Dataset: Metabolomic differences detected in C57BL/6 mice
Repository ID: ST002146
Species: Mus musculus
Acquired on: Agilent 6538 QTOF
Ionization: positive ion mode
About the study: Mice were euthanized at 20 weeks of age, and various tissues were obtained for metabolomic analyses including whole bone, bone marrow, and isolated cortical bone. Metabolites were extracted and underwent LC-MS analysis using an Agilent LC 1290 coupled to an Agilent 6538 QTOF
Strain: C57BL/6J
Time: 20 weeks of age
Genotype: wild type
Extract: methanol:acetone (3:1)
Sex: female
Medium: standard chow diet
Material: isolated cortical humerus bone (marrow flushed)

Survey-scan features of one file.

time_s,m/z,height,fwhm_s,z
390,571.843,1.9e3,7,2
390,453.157,1.8e3,46,-
390,589.280,1.6e3,5,-
390,650.435,1.5e3,10,-
391,230.092,4.6e3,10,-
391,252.075,2.6e3,14,-
391,215.859,1.5e3,8,-
391,160.947,1.3e3,11,-
394,815.688,5.2e3,10,1
394,813.673,4.0e3,8,1
394,399.339,1.8e3,4,-
394,285.271,1.4e3,23,-
394,160.943,1.4e3,34,-
394,624.315,1.1e3,14,-
394,198.860,1.1e3,15,-
395,811.651,2.2e3,12,-
395,149.021,1.6e3,19,-
395,645.292,1.5e3,29,-
395,138.965,1.5e3,12,-
395,835.655,1.4e3,8,-
396,787.655,4.4e3,8,1
396,811.661,2.3e3,10,-
396,154.899,2.1e3,10,-
396,197.920,1.9e3,34,-
396,227.158,1.3e3,26,-
396,783.561,1.1e3,22,-
398,623.308,3.0e3,23,-
398,759.623,2.3e3,5,-
398,215.119,1.9e3,26,-
398,283.839,1.4e3,15,-
398,706.580,1.1e3,11,-
399,116.102,2.1e3,46,-
399,177.918,2.0e3,69,-
399,567.286,1.4e3,10,-
401,278.074,4.5e3,22,-
401,141.933,3.1e3,20,-
401,151.126,1.8e3,19,-
401,584.318,1.1e3,20,-
402,343.281,1.6e3,7,-
402,158.070,1.4e3,14,-
403,579.838,5.6e3,8,-
403,725.546,5.1e3,8,1
403,210.013,2.4e3,22,-
403,116.970,2.4e3,37,-
403,198.125,2.2e3,25,-
403,701.551,1.8e3,5,-
405,120.907,6.1e3,97,-
405,217.103,5.3e3,60,-
405,117.957,3.1e3,104,-
405,1259.934,1.7e3,23,-
405,245.095,1.6e3,10,-
405,413.261,1.5e3,33,-
405,161.106,1.5e3,15,-
405,221.030,1.1e3,8,-
406,308.096,2.2e3,10,-
406,130.958,1.1e3,14,-
407,308.102,2.0e3,12,-
407,589.305,1.8e3,10,-
407,200.079,1.8e3,10,-
409,276.094,4.8e3,8,1
409,216.918,2.0e3,11,-
410,125.964,2.5e3,31,-
410,718.183,1.5e3,8,-
410,213.139,1.3e3,22,-
411,138.965,1.4e3,8,-
413,502.323,3.8e3,5,-
413,710.273,1.8e3,11,-
413,662.231,1.8e3,10,-
413,733.248,1.4e3,7,-
413,706.229,1.3e3,8,-
414,658.299,4.5e3,10,-
414,312.630,4.0e3,10,-
414,675.290,3.8e3,11,1
414,302.626,3.4e3,10,-
414,295.655,2.8e3,11,-
414,195.924,2.7e3,44,-
414,531.240,2.4e3,14,-
414,660.228,2.4e3,11,-
414,203.145,2.2e3,30,-
414,383.161,1.8e3,11,-
414,135.102,1.3e3,53,-
414,258.107,1.1e3,8,-
416,601.850,5.4e3,8,2
416,648.273,4.8e3,11,1
416,311.628,4.7e3,10,2
416,612.312,4.3e3,8,2
416,410.882,3.0e3,5,-
416,596.291,2.0e3,7,-
416,664.256,1.8e3,10,-
416,1158.642,1.4e3,5,-
416,651.287,1.3e3,10,-
416,259.108,1.1e3,22,-
417,614.328,3.8e3,5,-
417,622.258,2.8e3,8,-
417,631.321,2.6e3,7,-
417,1113.674,2.6e3,5,-
417,110.941,2.4e3,15,-
417,626.281,2.3e3,10,-
417,616.260,2.3e3,8,-
417,1091.688,1.9e3,5,-
